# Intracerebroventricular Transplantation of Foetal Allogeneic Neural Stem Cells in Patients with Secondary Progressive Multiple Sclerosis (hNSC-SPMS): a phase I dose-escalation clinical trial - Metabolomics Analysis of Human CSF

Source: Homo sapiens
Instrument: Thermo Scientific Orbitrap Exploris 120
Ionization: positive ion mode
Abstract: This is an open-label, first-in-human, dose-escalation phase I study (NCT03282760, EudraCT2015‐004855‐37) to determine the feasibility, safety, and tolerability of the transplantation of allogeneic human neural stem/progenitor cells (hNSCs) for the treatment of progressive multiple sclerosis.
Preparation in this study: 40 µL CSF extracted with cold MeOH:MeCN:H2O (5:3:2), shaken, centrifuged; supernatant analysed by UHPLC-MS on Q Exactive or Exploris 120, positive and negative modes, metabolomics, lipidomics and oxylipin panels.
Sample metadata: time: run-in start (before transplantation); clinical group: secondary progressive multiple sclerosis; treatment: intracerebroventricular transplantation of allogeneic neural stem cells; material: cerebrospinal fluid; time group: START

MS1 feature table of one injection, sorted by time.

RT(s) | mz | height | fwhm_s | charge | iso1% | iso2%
38 | 334.9151 | 2.1e5 | 2 | - | - | -
38 | 795.8517 | 2.1e5 | 1 | 1 | 56 | -
38 | 660.8727 | 2.0e5 | 1 | - | - | -
38 | 494.9050 | 1.6e5 | 1 | - | - | -
38 | 470.8901 | 1.6e5 | 1 | - | - | -
38 | 728.8608 | 1.6e5 | 1 | - | - | -
38 | 782.8505 | 5.8e5 | 2 | 1 | 38 | -
38 | 850.8377 | 4.5e5 | 2 | 2 | 62 | -
38 | 372.8819 | 2.5e5 | 2 | - | - | -
38 | 817.3451 | 2.3e5 | 1 | - | - | -
38 | 749.3577 | 2.3e5 | 2 | - | - | -
38 | 646.8757 | 2.3e5 | 2 | - | - | -
38 | 858.8256 | 2.2e5 | 1 | - | - | -
38 | 824.8326 | 2.0e5 | 1 | - | - | -
38 | 885.3331 | 1.8e5 | 1 | - | - | -
38 | 919.3261 | 1.8e5 | 1 | 2 | 101 | -
38 | 606.8649 | 1.6e5 | 1 | - | - | -
38 | 772.3543 | 1.1e5 | 1 | - | - | -
38 | 384.9582 | 8.3e4 | 1 | - | - | -
39 | 220.9346 | 7.1e5 | 2 | - | - | -
39 | 623.8791 | 6.7e5 | 1 | - | - | -
39 | 424.8972 | 6.4e5 | 2 | - | - | -
39 | 726.3617 | 6.3e5 | 1 | 2 | 122 | -
39 | 692.3677 | 6.2e5 | 1 | 2 | 81 | -
39 | 321.2401 | 4.5e5 | 3 | - | - | -
39 | 560.8717 | 4.4e5 | 2 | - | - | -
39 | 896.3307 | 4.2e5 | 1 | 2 | 92 | -
39 | 696.8462 | 4.0e5 | 2 | - | - | -
39 | 964.3174 | 3.3e5 | 1 | 2 | 63 | -
39 | 463.0266 | 2.4e5 | 2 | - | - | -
39 | 707.1696 | 2.4e5 | 3 | 1 | 69 | -
39 | 624.3800 | 2.2e5 | 1 | - | - | -
39 | 508.8569 | 2.1e5 | 2 | - | - | -
39 | 152.9471 | 2.0e5 | 2 | - | - | -
39 | 88.0232 | 1.8e5 | 1 | - | - | -
39 | 298.1875 | 1.8e5 | 2 | - | - | -
39 | 802.3373 | 1.7e5 | 1 | - | - | -
39 | 383.2041 | 1.7e5 | 4 | - | - | -
39 | 688.8582 | 1.7e5 | 1 | - | - | -
39 | 742.8390 | 1.7e5 | 1 | - | - | -
39 | 953.3206 | 1.6e5 | 1 | - | - | -
39 | 538.8774 | 1.5e5 | 1 | - | - | -
39 | 209.1147 | 1.5e5 | 4 | - | - | -
39 | 707.8420 | 1.5e5 | 1 | 3 | 109 | -
39 | 904.3180 | 1.4e5 | 1 | - | - | -
39 | 493.2024 | 1.3e5 | 2 | - | - | -
39 | 810.8264 | 1.1e5 | 1 | - | - | -
39 | 305.2453 | 1.1e5 | 4 | - | - | -
39 | 156.0421 | 1.1e5 | 2 | - | - | -
39 | 223.1305 | 1.0e5 | 2 | - | - | -
39 | 237.1098 | 7.1e4 | 1 | - | - | -
39 | 963.8164 | 6.9e5 | 1 | 1 | 30 | -
39 | 633.1505 | 6.9e5 | 4 | 1 | 44 | 33
39 | 733.8482 | 6.4e5 | 1 | - | - | -
39 | 191.0767 | 6.3e5 | 2 | - | - | -
39 | 699.8547 | 6.0e5 | 1 | - | - | -
39 | 356.9099 | 5.7e5 | 2 | - | - | -
39 | 794.3489 | 5.6e5 | 1 | 2 | 133 | -
39 | 650.8505 | 5.5e5 | 1 | - | - | -
39 | 718.8378 | 5.3e5 | 1 | - | - | -
39 | 862.3365 | 5.1e5 | 1 | 2 | 108 | -
39 | 492.8844 | 4.9e5 | 2 | - | - | -
39 | 169.0948 | 4.5e5 | 2 | - | - | -
39 | 365.1935 | 4.4e5 | 4 | - | - | -
39 | 474.9402 | 4.2e5 | 1 | - | - | -
39 | 786.8252 | 4.2e5 | 1 | - | - | -
39 | 764.8330 | 4.0e5 | 2 | - | - | -
39 | 628.8590 | 3.9e5 | 2 | - | - | -
39 | 327.0516 | 3.7e5 | 2 | - | - | -
39 | 828.3429 | 3.7e5 | 1 | 2 | 123 | -
39 | 869.8227 | 3.5e5 | 1 | - | - | -
39 | 832.8208 | 3.3e5 | 1 | - | - | -
39 | 441.1886 | 3.2e5 | 4 | - | - | -
39 | 185.0420 | 3.0e5 | 4 | - | - | -
39 | 395.0391 | 3.0e5 | 1 | - | - | -
39 | 542.9278 | 3.0e5 | 1 | - | - | -
39 | 161.1284 | 2.7e5 | 5 | - | - | -
39 | 411.0937 | 2.7e5 | 4 | - | - | -
39 | 903.8166 | 2.7e5 | 1 | - | - | -
39 | 631.8676 | 2.7e5 | 1 | - | - | -
39 | 195.0992 | 2.6e5 | 3 | - | - | -
39 | 531.0139 | 2.6e5 | 1 | - | - | -
39 | 576.8446 | 2.4e5 | 1 | - | - | -
39 | 381.2976 | 2.3e5 | 4 | - | - | -
39 | 259.0640 | 2.1e5 | 2 | - | - | -
39 | 177.0610 | 2.0e5 | 2 | - | - | -
39 | 338.9651 | 1.9e5 | 1 | - | - | -
39 | 840.3417 | 1.9e5 | 1 | - | - | -
39 | 319.2244 | 1.7e5 | 4 | - | - | -
39 | 337.0751 | 1.7e5 | 4 | - | - | -
39 | 193.1311 | 1.6e5 | 2 | - | - | -
39 | 644.8319 | 1.6e5 | 1 | - | - | -
39 | 597.8737 | 1.4e5 | 1 | - | - | -
39 | 734.3493 | 1.4e5 | 1 | - | - | -
39 | 167.0679 | 1.4e5 | 3 | - | - | -
39 | 203.2230 | 1.3e5 | 2 | - | - | -
39 | 780.8062 | 1.3e5 | 1 | - | - | -
39 | 181.0471 | 9.5e4 | 1 | - | - | -
39 | 211.0941 | 8.8e4 | 2 | - | - | -
39 | 582.8629 | 7.2e5 | 1 | - | - | -
39 | 310.9129 | 6.8e5 | 1 | - | - | -
39 | 146.1652 | 5.2e5 | 4 | - | - | -
39 | 406.9526 | 4.0e5 | 2 | - | - | -
39 | 174.9380 | 3.9e5 | 1 | - | - | -
39 | 854.8124 | 3.7e5 | 1 | - | - | -
39 | 610.9154 | 2.9e5 | 1 | - | - | -
39 | 106.9508 | 2.9e5 | 2 | - | - | -
39 | 240.9672 | 2.8e5 | 2 | - | - | -
39 | 244.9237 | 2.4e5 | 2 | - | - | -
39 | 166.0475 | 2.3e5 | 3 | - | - | -
39 | 376.9419 | 1.9e5 | 2 | - | - | -
39 | 200.0406 | 1.7e5 | 3 | - | - | -
39 | 467.1021 | 1.4e5 | 3 | - | - | -
39 | 202.9903 | 1.3e5 | 1 | - | - | -
39 | 175.0342 | 1.2e5 | 2 | - | - | -
39 | 575.1059 | 1.2e5 | 3 | - | - | -
39 | 307.1881 | 1.1e5 | 2 | - | - | -
39 | 149.0185 | 4.2e5 | 2 | - | - | -
39 | 291.1930 | 2.7e5 | 4 | - | - | -
39 | 181.0835 | 2.4e5 | 4 | - | - | -
39 | 168.0631 | 9.4e4 | 2 | - | - | -
40 | 178.0587 | 1.8e5 | 3 | - | - | -
40 | 223.0941 | 1.3e5 | 3 | - | - | -
40 | 150.9323 | 5.6e5 | 1 | - | - | -
40 | 260.9489 | 3.0e5 | 1 | - | - | -
40 | 265.1774 | 9.0e4 | 3 | - | - | -
40 | 224.8649 | 6.6e5 | 1 | - | - | -
40 | 456.6996 | 6.3e5 | 1 | - | - | -
40 | 340.7821 | 5.5e5 | 1 | - | - | -
40 | 282.8235 | 4.4e5 | 1 | - | - | -
40 | 98.9190 | 7.2e5 | 1 | - | - | -
40 | 330.7533 | 6.8e5 | 1 | - | - | -
40 | 270.7976 | 6.4e5 | 1 | - | - | -
40 | 620.5928 | 5.2e5 | 1 | - | - | -
40 | 142.9006 | 4.1e5 | 1 | - | - | -
40 | 316.9863 | 4.0e5 | 1 | - | - | -
40 | 214.8360 | 3.9e5 | 1 | - | - | -
40 | 454.7025 | 3.5e5 | 1 | - | - | -
40 | 212.8389 | 3.0e5 | 2 | - | - | -
40 | 320.7705 | 2.1e5 | 1 | - | - | -
40 | 259.0277 | 2.1e5 | 2 | - | - | -
40 | 374.9450 | 1.6e5 | 1 | - | - | -
40 | 277.2138 | 1.4e5 | 3 | - | - | -
41 | 506.6263 | 7.6e5 | 1 | - | - | -
41 | 225.0345 | 7.4e5 | 1 | - | - | -
41 | 364.9161 | 7.4e5 | 2 | - | - | -
41 | 786.4367 | 7.2e5 | 1 | - | - | -
41 | 152.0318 | 7.1e5 | 1 | - | - | -
41 | 564.5850 | 6.7e5 | 1 | - | - | -
41 | 544.6169 | 6.5e5 | 1 | - | - | -
41 | 386.7148 | 6.4e5 | 1 | - | - | -
41 | 424.8719 | 6.4e5 | 2 | - | - | -
41 | 482.8305 | 6.2e5 | 1 | - | - | -
41 | 308.9545 | 6.2e5 | 1 | - | - | -
41 | 504.6294 | 5.9e5 | 1 | - | - | -
41 | 378.7291 | 5.7e5 | 1 | - | - | -
41 | 156.0767 | 5.7e5 | 1 | - | - | -
41 | 722.4871 | 5.6e5 | 1 | - | - | -
41 | 328.7563 | 5.1e5 | 1 | - | - | -
41 | 332.7504 | 5.1e5 | 1 | - | - | -
41 | 422.8748 | 5.0e5 | 1 | - | - | -
41 | 274.7917 | 5.0e5 | 1 | - | - | -
41 | 848.5860 | 4.8e5 | 1 | - | - | -
41 | 450.6648 | 4.7e5 | 1 | - | - | -
41 | 566.5823 | 4.7e5 | 1 | - | - | -
41 | 250.9959 | 4.5e5 | 1 | - | - | -
41 | 562.5880 | 4.4e5 | 1 | - | - | -
41 | 444.6736 | 4.2e5 | 1 | - | - | -
41 | 508.6235 | 4.1e5 | 1 | - | - | -
41 | 622.5437 | 3.9e5 | 1 | - | - | -
41 | 540.7893 | 3.8e5 | 1 | - | - | -
41 | 796.4198 | 3.8e5 | 1 | - | - | -
41 | 484.8275 | 3.8e5 | 2 | - | - | -
41 | 598.7479 | 3.6e5 | 1 | - | - | -
41 | 624.5410 | 3.6e5 | 1 | - | - | -
41 | 542.7863 | 3.4e5 | 1 | - | - | -
41 | 480.8333 | 3.4e5 | 1 | - | - | -
41 | 600.7450 | 3.4e5 | 1 | - | - | -
41 | 502.8748 | 3.0e5 | 1 | - | - | -
41 | 504.8717 | 2.8e5 | 1 | - | - | -
41 | 426.8689 | 2.7e5 | 1 | - | - | -
41 | 502.6322 | 2.6e5 | 1 | - | - | -
41 | 658.7057 | 2.5e5 | 2 | - | - | -
41 | 554.6022 | 2.4e5 | 1 | - | - | -
41 | 368.9102 | 2.0e5 | 2 | - | - | -
41 | 486.8247 | 1.9e5 | 1 | - | - | -
41 | 846.5886 | 7.4e5 | 1 | - | - | -
41 | 672.7131 | 7.2e5 | 1 | - | - | -
41 | 844.5915 | 6.8e5 | 1 | - | - | -
41 | 164.0294 | 5.9e5 | 1 | - | - | -
41 | 786.6330 | 5.2e5 | 1 | - | - | -
41 | 728.6746 | 5.2e5 | 1 | - | - | -
41 | 842.5944 | 5.1e5 | 1 | - | - | -
41 | 788.6298 | 5.1e5 | 1 | - | - | -
41 | 550.8046 | 4.7e5 | 1 | - | - | -
41 | 322.9639 | 4.7e5 | 1 | - | - | -
41 | 614.7541 | 4.5e5 | 1 | - | - | -
41 | 185.0322 | 4.4e5 | 1 | - | - | -
41 | 726.6773 | 4.3e5 | 1 | - | - | -
41 | 784.6362 | 4.2e5 | 1 | - | - | -
